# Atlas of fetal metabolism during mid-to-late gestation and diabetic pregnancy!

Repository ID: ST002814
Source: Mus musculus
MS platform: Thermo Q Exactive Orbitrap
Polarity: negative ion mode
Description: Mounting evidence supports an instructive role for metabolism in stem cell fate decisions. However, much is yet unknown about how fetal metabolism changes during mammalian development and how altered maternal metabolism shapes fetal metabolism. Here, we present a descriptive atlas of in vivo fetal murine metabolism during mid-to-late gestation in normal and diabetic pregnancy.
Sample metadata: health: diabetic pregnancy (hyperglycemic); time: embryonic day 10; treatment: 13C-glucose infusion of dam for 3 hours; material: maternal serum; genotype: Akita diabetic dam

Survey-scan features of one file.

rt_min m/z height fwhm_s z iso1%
8.60 545.1734 3.1e4 20 - -
8.60 442.9600 2.6e4 16 - -
8.60 184.9527 2.5e4 45 - -
8.60 293.0109 2.2e4 20 - -
8.60 161.0074 1.6e4 17 - -
8.60 94.9758 1.5e4 26 - -
8.65 353.1474 3.0e5 26 - -
8.65 149.0349 2.3e5 20 - -
8.65 429.9669 1.4e5 70 - -
8.65 253.0487 1.3e5 16 - -
8.65 185.0746 1.3e5 26 - -
8.65 364.9831 1.1e5 29 1 13
8.65 168.9891 9.9e4 16 - -
8.65 260.9919 8.9e4 13 - -
8.65 251.0023 8.3e4 13 - -
8.65 328.9794 8.3e4 13 - -
8.65 147.0090 6.6e4 29 - -
8.65 352.1441 4.8e4 26 - -
8.65 375.1291 4.3e4 20 - -
8.65 120.0276 4.0e4 13 - -
8.65 563.1833 2.7e4 16 - -
8.65 94.9690 2.6e4 75 - -
8.65 229.0920 2.5e4 23 - -
8.65 757.9991 2.4e4 20 - -
8.65 335.1369 2.3e4 20 - -
8.65 123.0467 2.3e4 20 - -
8.65 171.9990 2.1e4 13 - -
8.65 250.9463 1.7e4 13 - -
8.65 667.2060 1.7e4 13 - -
8.70 100.9840 2.9e5 93 - -
8.70 172.9563 1.3e5 23 - -
8.70 103.9972 8.4e4 90 - -
8.70 223.0444 7.4e4 16 - -
8.70 122.9659 7.0e4 20 - -
8.70 467.9554 6.5e4 26 - -
8.70 357.1022 6.5e4 17 - -
8.70 189.0025 5.6e4 20 - -
8.70 167.0560 5.2e4 84 - -
8.70 198.9526 5.0e4 36 - -
8.70 261.0273 4.9e4 20 - -
8.70 103.0282 4.1e4 16 - -
8.70 168.0484 3.9e4 84 - -
8.70 375.0250 3.4e4 20 - -
8.70 188.9378 3.2e4 13 - -
8.70 336.8969 2.9e4 13 - -
8.70 430.9857 2.8e4 16 - -
8.70 250.0354 2.8e4 17 - -
8.70 166.9557 2.6e4 13 - -
8.70 649.0916 2.5e4 16 - -
8.70 140.9764 2.4e4 13 - -
8.70 154.9457 2.2e4 20 - -
8.70 355.0053 2.2e4 20 - -
8.70 391.0015 2.2e4 16 - -
8.70 540.1154 2.2e4 17 - -
8.70 298.9119 2.0e4 13 - -
8.70 469.9589 1.8e4 17 - -
8.70 237.0903 1.7e4 26 - -
8.76 398.1284 2.6e5 20 1 17
8.76 307.1497 1.9e5 20 1 34
8.76 136.9897 1.1e5 16 - -
8.76 259.0117 1.0e5 23 - -
8.76 116.0336 7.5e4 45 - -
8.76 313.1700 5.8e4 16 - -
8.76 431.0201 4.3e4 17 - -
8.76 258.9197 4.0e4 20 - -
8.76 399.0219 3.7e4 39 - -
8.76 206.0451 3.4e4 23 - -
8.76 276.9304 3.0e4 16 - -
8.76 238.1264 3.0e4 81 - -
8.76 628.1114 2.9e4 16 - -
8.76 310.1598 2.7e4 13 - -
8.76 406.9003 2.4e4 13 - -
8.76 265.0317 2.0e4 16 - -
8.82 145.0308 1.2e5 13 - -
8.82 229.0104 1.2e5 20 - -
8.82 145.0595 9.3e4 20 - -
8.82 239.0328 8.3e4 16 - -
8.82 184.9663 5.6e4 33 - -
8.82 260.0876 4.7e4 13 - -
8.82 310.9986 3.4e4 26 - -
8.82 313.1089 2.0e4 20 - -
8.82 79.9554 1.4e4 16 - -
8.87 193.0338 5.6e5 20 - -
8.87 148.0225 2.5e5 16 - -
8.87 194.0371 1.4e5 20 - -
8.87 433.0089 9.4e4 13 - -
8.87 274.1396 9.3e4 16 - -
8.87 195.0405 8.6e4 23 - -
8.87 196.0438 6.8e4 23 - -
8.87 199.0540 5.2e4 20 - -
8.87 104.0328 4.6e4 20 - -
8.87 369.0041 1.7e4 16 - -
8.92 254.9120 5.5e5 35 - -
8.92 242.9898 4.0e5 13 - -
8.92 174.9453 2.6e5 39 - -
8.92 431.0143 1.3e5 10 - -
8.92 237.9873 1.1e5 13 - -
8.92 524.9811 9.9e4 35 - -
8.92 403.0737 8.4e4 23 - -
8.92 525.9391 7.7e4 42 - -
8.92 210.0062 7.0e4 16 - -
8.92 623.9161 5.7e4 35 - -
8.92 291.1332 5.5e4 20 - -
8.92 182.9470 3.0e4 61 - -
8.98 334.8780 4.7e5 23 - -
8.98 307.0058 1.9e5 13 - -
8.98 288.9955 1.6e5 13 - -
8.98 170.9953 1.5e5 77 - -
8.98 432.8542 1.3e5 23 - -
8.98 96.9559 1.1e5 23 - -
8.98 291.0111 1.1e5 13 - -
8.98 221.0585 1.1e5 16 - -
8.98 96.9752 1.1e5 20 - -
8.98 534.8017 7.8e4 26 - -
8.98 96.9541 5.8e4 23 - -
8.98 504.0087 5.8e4 26 - -
8.98 198.9162 5.6e4 35 - -
8.98 194.9953 5.6e4 19 - -
8.98 474.8103 2.4e4 19 - -
8.98 127.0496 1.8e4 23 - -
9.03 414.8438 5.1e5 16 - -
9.03 96.9932 3.9e5 16 - -
9.03 98.9722 3.4e5 19 - -
9.03 96.9577 2.9e5 13 - -
9.03 510.8572 2.6e5 19 - -
9.03 586.8510 2.6e5 16 - -
9.03 96.9710 2.4e5 13 - -
9.03 96.9434 2.4e5 13 - -
9.03 158.9236 2.0e5 16 - -
9.03 427.0049 1.6e5 42 1 11
9.03 608.8357 1.4e5 19 - -
9.03 196.8931 1.1e5 13 - -
9.03 308.0561 1.1e5 39 - -
9.03 496.8604 1.0e5 13 - -
9.03 178.9385 8.0e4 13 - -
9.03 392.9027 7.8e4 13 - -
9.03 136.9604 5.9e4 35 - -
9.03 97.9721 5.8e4 16 - -
9.03 333.0577 5.5e4 16 - -
9.03 601.9853 5.1e4 23 - -
9.03 78.9760 3.4e4 16 - -
9.03 730.7539 3.3e4 16 - -
9.03 102.0625 2.6e4 81 - -
9.03 158.1252 2.6e4 81 - -
9.03 78.9387 2.5e4 13 - -
9.03 135.9433 2.0e4 52 - -
9.03 232.9781 1.9e4 16 - -
9.09 96.9574 4.5e5 16 - -
9.09 140.9157 4.0e5 16 - -
9.09 96.9714 2.4e5 16 - -
9.09 258.9905 2.3e5 19 1 8
9.09 220.8823 2.1e5 16 - -
9.09 194.9139 2.0e5 13 - -
9.09 356.9670 1.7e5 19 - -
9.09 122.9052 1.7e5 16 - -
9.09 318.8589 1.5e5 16 - -
9.09 510.8424 1.5e5 19 - -
9.09 238.8930 1.3e5 16 - -
9.09 412.8674 1.3e5 23 1 17
9.09 96.9805 1.2e5 19 - -
9.09 118.9499 1.2e5 39 - -
9.09 277.0318 1.0e5 23 - -
9.09 706.8108 8.5e4 16 - -
9.09 96.9722 8.3e4 23 - -
9.09 194.8710 8.3e4 23 - -
9.09 487.0346 8.2e4 19 - -
9.09 182.9954 8.1e4 32 - -
9.09 401.0673 7.9e4 16 - -
9.09 96.9616 6.9e4 19 - -
9.09 416.8356 6.8e4 13 - -
9.09 398.8842 6.5e4 13 - -
9.09 336.8691 6.2e4 13 - -
9.09 398.8248 6.0e4 13 - -
9.09 804.7786 4.4e4 13 - -
9.09 180.9505 3.8e4 35 - -
9.09 96.0075 3.5e4 75 - -
9.09 728.7890 2.6e4 13 - -
9.09 185.1532 1.6e4 29 - -
9.14 261.0062 4.0e5 19 1 9
9.14 96.9784 3.1e5 13 - -
9.14 510.9917 2.6e5 29 - -
9.14 132.9703 2.2e5 13 - -
9.14 96.9420 2.0e5 19 - -
9.14 238.9756 1.8e5 16 - -
9.14 358.9827 1.2e5 19 - -
9.14 259.0212 9.8e4 26 - -
9.14 163.0232 8.4e4 26 - -
9.14 133.0243 7.7e4 16 - -
9.14 146.0442 7.4e4 16 - -
9.14 632.7797 6.8e4 23 - -
9.14 428.8541 4.8e4 26 - -
9.14 356.9980 4.4e4 19 - -
9.14 720.9346 3.9e4 23 - -
9.14 622.9581 3.9e4 29 - -
9.14 526.8299 3.2e4 16 - -
9.14 105.0176 3.0e4 84 - -
9.14 265.0413 2.8e4 13 - -
9.14 224.0815 2.6e4 75 - -
9.14 572.7862 2.3e4 19 - -
9.14 250.1436 2.2e4 71 - -
9.14 293.1748 2.2e4 77 - -
9.14 166.5226 1.7e4 26 - -
9.19 314.9039 3.9e5 32 - -
9.19 71.0122 2.8e5 16 - -
9.19 275.0206 2.4e5 13 - -
9.19 172.0235 1.5e5 16 - -
9.19 230.9955 1.5e5 19 - -
9.19 96.9938 1.3e5 22 - -
9.19 704.9573 1.2e5 29 1 23
9.19 182.9540 9.0e4 68 - -
9.19 72.9914 6.2e4 16 - -
9.19 530.9516 5.7e4 32 - -
9.19 413.0155 4.3e4 32 - -
9.19 458.8506 4.2e4 23 - -
9.19 802.9332 3.7e4 19 - -
9.19 630.8152 3.6e4 23 - -
9.19 129.9986 3.4e4 49 - -
9.19 184.8943 3.3e4 39 - -
9.19 154.0855 3.2e4 77 - -
9.19 184.9510 3.2e4 75 - -
9.19 249.1483 3.0e4 77 - -
9.25 133.0298 5.7e5 16 - -
9.25 132.9968 5.7e5 13 - -
9.25 133.0529 4.7e5 19 1 15
9.25 606.9804 2.3e5 32 1 24
9.25 133.0193 1.6e5 16 - -
9.25 118.0120 1.3e5 16 - -
9.25 252.9718 6.1e4 13 - -
9.25 532.8390 5.0e4 19 - -
9.25 146.0229 4.7e4 39 - -
9.25 272.9463 3.9e4 13 - -
9.25 308.9669 3.5e4 13 - -
9.25 137.0242 3.5e4 39 - -
9.25 356.8601 3.5e4 13 - -
9.25 374.9458 2.9e4 13 - -
9.25 552.7995 2.7e4 26 - -
9.25 386.9690 2.6e4 19 - -
9.25 185.0802 1.6e4 19 - -
9.30 509.0035 3.0e5 22 1 24
9.30 216.9269 2.6e5 35 - -
9.30 505.9856 1.9e5 16 - -
9.30 182.9374 1.0e5 29 - -
9.30 628.9633 9.2e4 16 - -
9.30 295.0035 7.9e4 52 - -
9.30 236.9865 5.8e4 16 - -
9.30 316.9529 5.3e4 13 - -
9.30 726.9398 5.0e4 23 - -
9.30 171.1375 4.8e4 87 - -
9.30 336.8857 4.2e4 32 - -
9.30 272.9227 3.0e4 32 - -
9.30 232.9010 2.7e4 29 - -
9.30 314.8784 2.7e4 13 - -
9.30 261.1485 2.0e4 55 - -
9.30 260.0246 2.0e4 16 - -
9.35 346.9914 1.7e5 16 - -
9.35 530.9856 1.3e5 16 - -
9.35 432.9747 9.4e4 22 - -
9.35 439.0940 5.7e4 13 - -
9.35 313.1128 4.9e4 32 - -
9.35 276.9695 4.3e4 16 - -
9.35 137.9800 4.2e4 22 - -
9.35 93.0329 2.5e4 84 - -
9.35 358.8850 2.5e4 13 - -
9.41 307.1499 2.9e5 13 1 30
9.41 261.0716 2.0e5 16 - -
9.41 433.0091 1.5e5 13 - -
9.41 335.1556 1.5e5 13 - -
9.41 335.0332 1.2e5 13 - -
9.41 313.1700 8.8e4 16 - -
9.41 359.0478 7.9e4 13 - -
9.41 304.9900 7.8e4 13 - -
9.41 293.1339 7.8e4 13 - -
9.41 627.1102 6.1e4 13 - -
9.41 823.0639 5.0e4 13 - -
9.41 405.1258 4.4e4 13 - -
9.41 313.0324 3.9e4 16 - -
9.41 448.9864 3.6e4 13 - -
9.41 102.0365 2.8e4 84 - -
9.41 369.0037 2.8e4 19 - -
9.41 74.0231 2.2e4 13 - -
9.46 431.0141 3.0e5 13 - -
9.46 449.0246 2.0e5 13 - -
9.46 213.0332 5.9e4 13 - -
9.51 445.0748 5.2e5 12 - -
9.51 499.1029 3.7e5 9 - -
9.51 157.0199 2.4e5 47 - -
9.56 351.0131 3.2e5 15 - -
9.61 157.0598 5.5e5 9 - -
9.61 145.0129 4.2e5 24 - -
9.61 394.1815 2.6e5 9 - -
9.61 123.0786 2.4e5 18 - -
9.61 497.0421 2.0e5 24 - -
9.66 102.0179 5.5e5 15 - -
9.66 159.1123 5.0e5 18 - -
9.66 185.0552 4.6e5 21 - -
9.66 897.2359 4.5e5 18 - -
9.66 582.7965 4.4e5 15 3 167
9.66 347.9996 4.3e5 40 - -
9.66 173.4952 4.2e5 24 - -
9.66 245.0769 4.1e5 18 - -
9.66 201.0502 3.4e5 18 - -
9.66 228.0740 2.7e5 15 - -
9.66 132.0466 2.7e5 21 - -
9.66 243.5062 2.7e5 21 - -
9.66 159.0758 2.6e5 21 - -
9.66 233.0763 2.6e5 18 - -
9.66 636.0833 2.5e5 18 - -
9.66 640.0895 2.2e5 24 - -
9.66 202.0944 2.1e5 21 - -
9.66 91.2424 1.9e5 21 - -
9.66 145.7940 1.6e5 18 - -
9.66 72.9915 1.3e5 27 - -
9.72 145.0262 4.5e5 18 - -
9.72 141.0652 4.5e5 15 - -
9.72 129.0652 4.1e5 18 - -
9.72 217.0816 3.9e5 15 - -
9.72 123.0252 3.8e5 18 - -
9.72 73.0213 3.8e5 21 - -
9.72 247.0556 3.4e5 18 - -
9.72 171.0759 3.0e5 18 - -
9.72 249.0713 2.8e5 21 - -
9.72 84.0075 2.7e5 408 - -
9.72 145.4913 2.6e5 18 - -
9.72 101.5482 2.5e5 18 - -
9.72 123.0504 1.4e5 15 - -
9.77 230.9955 5.3e5 21 - -
9.77 75.0071 4.2e5 24 - -
9.77 123.0578 4.0e5 18 - -
9.77 87.0303 3.4e5 15 - -
9.81 523.0849 5.5e5 21 - -
9.81 429.9670 4.8e5 31 - -
9.81 428.9668 3.8e5 37 - -
9.81 477.0742 2.9e5 25 - -
9.81 182.9886 1.2e5 12 - -
9.86 98.0230 2.7e5 28 - -
9.92 274.1403 1.4e5 10 - -
9.92 118.9969 1.3e5 16 - -
9.92 170.1170 1.0e5 420 - -
9.97 183.0274 1.0e5 16 - -
9.97 369.0595 7.8e4 13 - -
9.97 161.0438 5.0e4 176 - -
10.02 209.0287 5.2e5 23 - -
10.02 703.1310 1.8e5 13 - -
10.02 201.1342 1.4e5 16 - -
10.02 391.0632 1.4e5 16 - -
10.02 168.9795 1.1e5 16 - -
10.02 130.0857 4.5e4 323 - -
10.02 184.9338 3.8e4 33 - -
10.02 143.0696 3.7e4 387 - -
10.02 184.9881 3.1e4 172 - -
10.02 154.0855 3.0e4 387 - -
10.02 117.0540 2.2e4 390 - -
10.08 431.0143 3.4e5 16 1 16
10.08 449.0249 2.5e5 20 1 14
10.08 165.0387 2.0e5 20 - -
10.08 280.2633 1.6e5 195 - -
10.08 313.0030 1.1e5 16 - -
10.08 115.0020 8.7e4 407 - -
10.08 661.0938 7.4e4 20 - -
10.08 502.1684 7.0e4 20 - -
10.08 182.8985 6.4e4 26 - -
10.08 627.1359 5.9e4 13 - -
10.08 103.9972 5.9e4 49 - -
10.08 818.0294 5.0e4 13 - -
10.08 473.0322 4.8e4 16 - -
10.08 801.1055 4.5e4 13 - -
10.08 190.0343 4.2e4 16 - -
10.08 134.0159 3.2e4 33 - -
10.08 491.0421 3.1e4 13 - -
10.08 643.1001 3.0e4 13 - -
10.08 600.1440 2.8e4 16 - -
10.08 94.9889 2.0e4 39 - -
10.08 154.0604 2.0e4 43 - -
10.08 125.0228 1.1e4 377 - -
10.13 411.0406 3.5e5 16 - -
10.13 335.0458 1.5e5 16 - -
10.13 509.0170 8.9e4 13 - -
10.13 525.9399 7.1e4 13 - -
10.13 351.0107 5.8e4 16 - -
10.13 170.9953 5.3e4 29 - -
10.13 467.9558 5.1e4 13 - -
10.13 725.1112 4.7e4 13 - -
10.13 742.0353 3.4e4 13 - -
10.13 307.1501 3.3e4 23 - -
10.13 282.0060 3.3e4 20 - -
10.13 171.0648 3.0e4 387 - -
10.13 131.0333 2.7e4 390 - -
10.13 182.9446 2.5e4 26 - -
10.13 182.9763 1.9e4 13 - -
10.13 114.9563 1.9e4 373 - -
10.13 184.0596 1.9e4 321 - -
10.13 250.1436 1.8e4 384 - -
10.13 261.1484 1.6e4 39 - -
10.13 155.1062 1.5e4 367 - -
10.13 152.0700 1.2e4 367 - -
10.19 96.9581 4.7e5 13 - -
10.19 194.9447 1.8e5 20 - -
10.19 174.9453 1.5e5 20 - -
10.19 182.9346 1.1e5 16 - -
10.19 118.9498 9.9e4 20 - -
